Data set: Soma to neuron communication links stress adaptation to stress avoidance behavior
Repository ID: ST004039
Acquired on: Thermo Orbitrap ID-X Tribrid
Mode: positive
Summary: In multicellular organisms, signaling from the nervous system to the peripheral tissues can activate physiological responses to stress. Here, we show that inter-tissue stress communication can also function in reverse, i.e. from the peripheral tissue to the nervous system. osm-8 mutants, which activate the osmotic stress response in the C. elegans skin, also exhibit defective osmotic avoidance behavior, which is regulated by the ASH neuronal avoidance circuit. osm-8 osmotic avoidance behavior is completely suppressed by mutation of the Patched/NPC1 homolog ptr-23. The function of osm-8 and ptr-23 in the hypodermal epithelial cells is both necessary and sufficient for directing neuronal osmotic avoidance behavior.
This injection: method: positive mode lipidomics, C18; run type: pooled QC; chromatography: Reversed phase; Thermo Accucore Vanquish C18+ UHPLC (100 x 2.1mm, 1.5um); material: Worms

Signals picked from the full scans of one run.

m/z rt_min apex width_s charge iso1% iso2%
941.800 20.41 1.8e5 63 - - -
490.301 20.41 1.7e5 215 - - -
989.893 20.41 1.7e5 21 - - -
414.285 20.41 1.7e5 104 - - -
852.765 20.41 1.6e5 8 - - -
926.816 20.43 1.6e6 18 1 75 -
675.665 20.43 1.5e6 6 1 36 -
804.779 20.43 1.4e6 5 - - -
990.848 20.43 1.4e6 12 1 78 -
748.718 20.43 1.3e6 6 1 72 -
961.802 20.43 1.2e6 9 - - -
738.733 20.43 1.1e6 6 - - -
668.655 20.43 1.1e6 6 - - -
1083.940 20.43 8.0e5 6 1 78 -
718.708 20.43 5.7e5 8 1 61 -
873.694 20.43 5.6e5 8 1 62 -
733.722 20.43 4.3e5 14 - - -
652.630 20.43 3.2e5 9 - - -
806.787 20.43 2.5e5 8 - - -
420.295 20.43 2.4e5 84 - - -
483.409 20.43 2.0e5 87 - - -
659.514 20.43 1.9e5 18 - - -
1004.863 20.46 1.1e6 6 1 96 -
1002.848 20.46 4.8e5 9 1 81 -
861.694 20.46 2.3e5 14 1 67 -
444.332 20.46 1.9e5 66 - - -
394.280 20.46 1.6e5 53 - - -
998.850 20.49 1.6e6 6 1 70 -
1099.970 20.49 6.2e5 6 1 70 -
1085.953 20.49 5.6e5 8 1 93 -
746.702 20.49 5.1e5 8 1 47 -
1016.863 20.49 4.5e5 11 1 91 -
765.578 20.49 4.2e5 69 - - -
1002.904 20.49 2.9e5 12 - - -
920.828 20.49 2.8e5 14 1 79 -
1028.863 20.49 2.7e5 8 - - -
434.311 20.49 2.4e5 72 - - -
1030.878 20.49 2.3e5 8 - - -
460.291 20.49 2.2e5 29 - - -
408.295 20.49 1.5e5 17 - - -
734.739 20.51 1.6e6 8 1 54 -
689.680 20.51 1.3e6 5 1 39 -
974.817 20.51 7.8e5 8 1 86 -
493.408 20.51 7.2e5 64 - - -
887.709 20.51 5.6e5 6 1 54 -
986.816 20.51 4.5e5 14 1 68 -
476.322 20.51 3.4e5 29 - - -
756.698 20.51 2.8e5 8 - - -
488.358 20.51 2.0e5 60 - - -
536.343 20.51 1.4e5 148 - - -
752.749 20.54 9.4e5 6 1 63 -
732.723 20.54 7.0e5 6 - - -
823.679 20.54 6.2e5 6 1 70 -
766.765 20.54 5.0e5 6 - - -
430.316 20.54 2.0e5 87 - - -
480.317 20.54 1.8e5 34 - - -
546.364 20.54 1.8e5 64 - - -
900.713 20.56 2.7e5 8 - - -
899.709 20.56 2.6e5 14 - - -
849.694 20.56 2.4e5 11 1 73 -
838.786 20.59 1.3e6 8 1 60 -
480.396 20.59 2.8e5 49 - - -
502.338 20.59 2.1e5 85 - - -
811.679 20.61 6.1e5 6 1 46 -
666.639 20.61 3.8e5 11 - - -
913.725 20.61 3.5e5 6 1 71 -
274.274 20.61 2.3e5 79 - - -
734.702 20.64 1.4e6 6 1 38 -
749.716 20.64 7.1e5 11 - - -
837.693 20.64 5.0e5 14 1 55 -
1018.877 20.66 7.2e5 6 1 65 -
863.709 20.66 3.3e5 6 - - -
408.368 20.66 1.7e5 34 - - -
1006.879 20.69 1.6e6 17 1 88 -
867.819 20.69 1.0e6 6 - - -
825.695 20.69 4.8e5 8 1 37 -
889.725 20.69 2.5e5 8 - - -
705.675 20.71 1.7e6 5 1 51 13
824.760 20.71 8.7e5 8 - - -
680.655 20.71 8.3e5 5 - - -
799.679 20.71 3.4e5 9 - - -
584.473 20.71 3.4e5 21 - - -
628.499 20.71 3.3e5 40 - - -
263.269 20.71 1.9e5 31 - - -
804.816 20.74 1.4e6 8 1 42 -
790.801 20.74 1.2e6 6 1 58 -
720.723 20.74 1.2e6 8 1 46 -
748.753 20.74 4.8e5 8 - - -
832.687 20.74 3.9e5 14 - - -
615.487 20.74 2.1e5 37 - - -
829.728 20.74 1.9e5 8 - - -
766.763 20.77 4.6e5 6 - - -
851.709 20.79 5.4e5 9 1 61 -
571.461 20.79 2.0e5 57 - - -
448.327 20.79 1.7e5 72 - - -
556.442 20.84 4.2e5 350 - - -
827.707 20.84 1.5e5 11 - - -
962.817 20.87 1.5e6 8 1 69 -
964.832 20.87 1.3e6 9 1 58 -
1020.895 20.87 8.7e5 8 1 75 -
